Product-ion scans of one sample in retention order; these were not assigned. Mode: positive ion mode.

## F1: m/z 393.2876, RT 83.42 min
productMz: [281.2067, 150.0818, 149.0570, 376.3920, 375.4516, 280.1766, 151.0559, 279.2044, 263.1991, 334.6673, 333.2613, 239.2772, 335.3663, 261.9217, 169.1319, 336.3591, 166.9648, 311.1982]
intensity: [100, 70, 68, 67, 59, 48, 36, 22, 20, 20, 15, 14, 13, 12, 10, 10, 7, 7]

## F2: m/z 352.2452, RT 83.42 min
productMz: [136.8179, 117.0144, 190.8861]
intensity: [100, 81, 80]

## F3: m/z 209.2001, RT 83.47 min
productMz: [149.0501, 191.0468, 166.9990, 167.9299, 152.1371]
intensity: [100, 79, 62, 1, 1]

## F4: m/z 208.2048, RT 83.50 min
productMz: [208.2050, 208.1687, 208.0990]
intensity: [100, 31, 1]

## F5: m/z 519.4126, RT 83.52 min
productMz: [502.5062, 461.3188, 459.4254, 484.4076, 420.3956, 477.5328, 492.6024, 305.2600, 463.4445, 443.4726, 365.3129, 433.8739, 313.2662, 445.3790, 331.2077, 149.1670, 281.0976, 417.3716]
intensity: [100, 84, 74, 66, 53, 48, 46, 46, 45, 42, 41, 38, 35, 33, 33, 32, 32, 31]

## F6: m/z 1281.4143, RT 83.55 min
productMz: [1251.8556, 1264.6083, 423.3804, 981.4849, 491.7948, 1247.9507, 1163.2731, 1231.6957, 717.8012, 853.4654, 1237.9163, 1263.3605, 847.8273, 1022.1832, 1223.9382, 728.0836, 1029.8281, 843.0136]
intensity: [100, 92, 70, 69, 68, 65, 63, 56, 53, 52, 48, 48, 47, 46, 40, 37, 26, 24]

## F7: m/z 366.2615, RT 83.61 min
productMz: [349.3687, 309.0545, 322.3424, 339.9821, 308.0185, 268.3333, 307.1788, 177.2215, 282.0635, 324.9005, 306.1724, 326.2384, 197.1731, 239.2880, 224.9844, 248.1680, 137.0509, 88.0532]
intensity: [100, 65, 31, 27, 22, 18, 16, 16, 11, 10, 9, 8, 7, 7, 7, 7, 6, 6]

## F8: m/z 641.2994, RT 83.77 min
productMz: [624.3557, 623.4425, 340.1429, 524.7266, 283.2948, 510.6932, 284.1647, 151.1767, 453.3014, 327.1938, 585.4212, 556.3492, 511.5561, 553.3557, 469.5412, 514.3381, 454.4778, 482.5393]
intensity: [100, 37, 16, 6, 4, 4, 3, 3, 3, 3, 3, 3, 3, 2, 2, 2, 2, 2]

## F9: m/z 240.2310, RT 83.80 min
productMz: [181.1418, 182.0505, 164.1839, 223.2028, 198.1715, 222.1875, 140.1495, 183.0660, 163.0269, 195.0678, 211.1891, 206.2619, 142.1476, 204.1605, 135.9290, 81.0996, 179.0963, 197.2354]
intensity: [100, 57, 52, 37, 35, 33, 12, 11, 6, 5, 5, 5, 4, 4, 4, 4, 4, 3]

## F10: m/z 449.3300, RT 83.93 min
productMz: [291.1858, 141.1428, 290.1805, 289.2597, 99.0857, 85.0706, 309.2806, 308.3068, 307.1167, 431.3575, 149.0254, 150.1498, 288.1281, 389.2527, 324.2654, 140.1065, 313.3165, 319.8030]
intensity: [100, 80, 74, 36, 31, 30, 22, 22, 16, 11, 6, 6, 5, 5, 3, 3, 3, 3]

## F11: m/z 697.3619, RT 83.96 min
productMz: [323.3232, 680.5409, 679.8718, 340.0836, 580.8876, 311.2406, 552.7727, 678.8289, 613.2869, 638.5511, 639.4858, 687.5428, 469.5369, 599.7198, 621.7020, 554.5817, 607.5726, 233.2305]
intensity: [100, 52, 25, 24, 17, 9, 7, 7, 6, 5, 4, 3, 3, 3, 3, 3, 3, 3]

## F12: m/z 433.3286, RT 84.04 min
productMz: [275.1353, 289.1377, 127.1597, 141.1431, 85.1204, 149.0712, 307.2767, 293.1983, 321.0404, 415.4237, 322.9383, 416.3517, 154.1450, 155.1270, 273.9521, 319.1386, 397.2852, 417.1331]
intensity: [100, 91, 76, 68, 46, 25, 23, 19, 8, 6, 6, 4, 3, 3, 3, 3, 2, 2]

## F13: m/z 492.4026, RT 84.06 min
productMz: [447.2860, 475.3335, 474.3935, 436.2549, 447.9429, 484.4303, 456.3110, 483.7910, 432.4779, 478.5278, 434.2670, 183.0432, 391.0934, 408.3022, 357.2273, 476.1613, 294.3177, 307.2588]
intensity: [100, 85, 68, 42, 41, 36, 30, 29, 28, 26, 22, 19, 17, 16, 16, 15, 15, 15]

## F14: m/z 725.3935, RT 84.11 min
productMz: [608.8060, 351.3802, 708.4451, 707.6654, 666.6958, 333.4082, 340.0896, 364.4443, 667.6548, 627.7338, 365.3232, 362.3523, 706.7880, 716.9984, 682.7131, 361.3232, 640.2166, 665.9304]
intensity: [100, 98, 69, 41, 37, 33, 28, 25, 21, 20, 20, 19, 18, 14, 13, 12, 11, 11]

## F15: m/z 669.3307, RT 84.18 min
productMz: [652.2414, 295.2352, 339.9899, 552.8001, 277.2694, 650.8373, 611.5286, 311.3055, 436.1372, 312.3350, 545.6837, 647.5071, 571.5023, 283.3136, 165.1756, 437.0293, 205.1377, 595.6254]
intensity: [100, 60, 22, 17, 16, 16, 7, 6, 4, 4, 3, 3, 3, 3, 3, 2, 2, 2]

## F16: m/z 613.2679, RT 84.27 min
productMz: [596.2050, 339.9871, 357.0474, 528.2349, 358.1557, 594.7896, 264.1647, 555.8464, 283.1866, 224.2843, 586.5668, 356.2514, 604.3743, 473.2788, 580.3641, 377.1377, 477.3885, 265.2020]
intensity: [100, 23, 7, 7, 7, 7, 7, 6, 5, 5, 5, 5, 5, 5, 4, 4, 3, 3]

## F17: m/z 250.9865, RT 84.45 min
productMz: [250.9866, 241.9865, 223.9760, 176.0512, 117.9971, 105.0401, 173.2151]
intensity: [100, 72, 22, 3, 2, 1, 1]

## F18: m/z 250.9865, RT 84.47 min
productMz: [233.2216, 174.9933, 215.0612, 123.1059, 209.1890, 205.2190, 164.1389, 207.0768, 166.1501, 132.0614, 149.1470, 167.1929, 107.9966, 153.1853, 182.1747, 187.0259, 159.1903, 191.1569]
intensity: [100, 25, 22, 19, 13, 13, 13, 12, 12, 12, 11, 8, 8, 7, 6, 6, 5, 5]

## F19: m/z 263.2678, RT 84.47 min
productMz: [132.1376, 245.2255, 110.9458, 209.1992, 168.9072, 100.0360, 261.2222]
intensity: [100, 3, 2, 2, 2, 2, 2]

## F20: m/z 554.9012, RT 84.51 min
productMz: [537.6783, 536.4648, 470.3500, 497.1486, 419.0821, 270.1531, 495.3385, 513.0548, 469.3992, 415.0712, 429.3693, 355.2921, 538.3544, 496.0377, 297.2767, 519.5630, 422.3479, 413.0193]
intensity: [100, 21, 19, 16, 8, 8, 7, 6, 6, 5, 5, 5, 5, 5, 4, 3, 3, 3]

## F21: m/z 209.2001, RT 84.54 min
productMz: [149.0689, 191.0135, 167.0280, 182.1801, 139.1689, 153.1680, 69.0516]
intensity: [100, 83, 54, 14, 9, 4, 1]

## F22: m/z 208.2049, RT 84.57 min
productMz: [208.2050, 100.1112]
intensity: [100, 1]

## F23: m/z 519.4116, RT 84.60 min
productMz: [519.4084, 501.3893, 434.7648, 502.3139, 503.1911, 476.2210, 492.5650, 477.2266, 379.3625, 219.1506, 461.2813, 430.2862, 245.1421, 183.0450, 460.4871, 250.1093, 506.6793, 489.4191]
intensity: [100, 33, 30, 29, 17, 14, 13, 11, 10, 9, 9, 8, 7, 7, 7, 7, 6, 6]

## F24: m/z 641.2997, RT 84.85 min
productMz: [624.2261, 267.1639, 340.0657, 623.3467, 283.2625, 151.1471, 524.5100, 312.2620, 556.1655, 581.5150, 249.1533, 397.2822, 486.6740, 367.3282, 313.1976, 137.1640, 569.5305, 624.8741]
intensity: [100, 32, 20, 19, 7, 4, 3, 3, 2, 2, 2, 2, 2, 2, 2, 2, 2, 2]

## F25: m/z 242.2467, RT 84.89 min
productMz: [184.2195, 181.9435, 183.0111, 143.1161, 196.1579, 156.0712, 224.2262, 169.2204, 86.1027, 214.2692, 200.0136, 207.2010, 161.1042, 114.0591, 115.1082, 201.0394, 157.1779, 74.0824]
intensity: [100, 96, 47, 39, 39, 35, 24, 15, 13, 8, 7, 6, 5, 4, 4, 4, 3, 3]

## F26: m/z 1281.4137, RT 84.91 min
productMz: [1263.7292, 1254.4001, 1111.4628, 1011.9490, 683.2209, 1118.3220, 1075.5305, 920.0030, 1029.8904, 1264.3760, 393.4814, 1007.9630, 652.7122, 1031.1017, 1143.6859, 508.3284, 1036.2544, 913.7214]
intensity: [100, 87, 61, 58, 52, 41, 38, 36, 35, 31, 30, 27, 27, 25, 23, 22, 20, 19]

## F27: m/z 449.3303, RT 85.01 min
productMz: [291.1989, 290.1597, 85.0837, 308.2766, 289.1567, 309.2657, 99.1363, 307.2616, 431.3799, 148.9926, 288.0130, 389.2913, 149.8896, 432.4315, 391.3663, 392.2231, 84.0710, 277.0802]
intensity: [100, 94, 36, 33, 32, 30, 23, 17, 15, 6, 5, 4, 4, 4, 4, 3, 3, 3]

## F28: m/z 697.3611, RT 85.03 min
productMz: [680.3503, 323.3380, 340.0108, 305.3260, 679.1343, 580.8594, 311.3028, 689.1913, 552.8421, 573.6230, 662.5293, 467.3544, 469.5142, 480.4653, 322.3264, 312.3621, 539.3748, 638.5976]
intensity: [100, 75, 20, 15, 15, 13, 8, 6, 6, 5, 5, 4, 4, 3, 3, 3, 3, 3]

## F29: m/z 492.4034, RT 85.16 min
productMz: [447.4292, 434.2554, 475.4972, 403.4301, 224.0686, 484.2325, 433.1893, 416.9863, 450.2216, 407.1772, 465.5076, 292.1470, 415.4719, 250.1173, 432.1479, 435.4089, 408.0665, 429.0234]
intensity: [100, 61, 45, 31, 28, 25, 23, 23, 14, 12, 11, 11, 10, 10, 10, 10, 9, 9]

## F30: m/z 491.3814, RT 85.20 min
productMz: [473.4009, 474.3897, 270.2574, 435.2455, 183.1746, 366.3590, 113.1383, 379.0946, 468.0465, 377.1066, 483.4622, 372.2572, 389.1602, 329.2675, 363.3029, 442.3512, 330.0597, 421.0264]
intensity: [100, 61, 40, 40, 18, 16, 16, 15, 15, 14, 14, 12, 12, 11, 11, 11, 10, 10]

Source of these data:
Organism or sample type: Homo sapiens
Mass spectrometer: LTQ Orbitrap Velos
Time: 12 h
Treatment: mock infection
Method: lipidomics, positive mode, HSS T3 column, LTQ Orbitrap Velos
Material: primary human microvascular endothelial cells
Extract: MPLEx chloroform phase (lipids)
Project: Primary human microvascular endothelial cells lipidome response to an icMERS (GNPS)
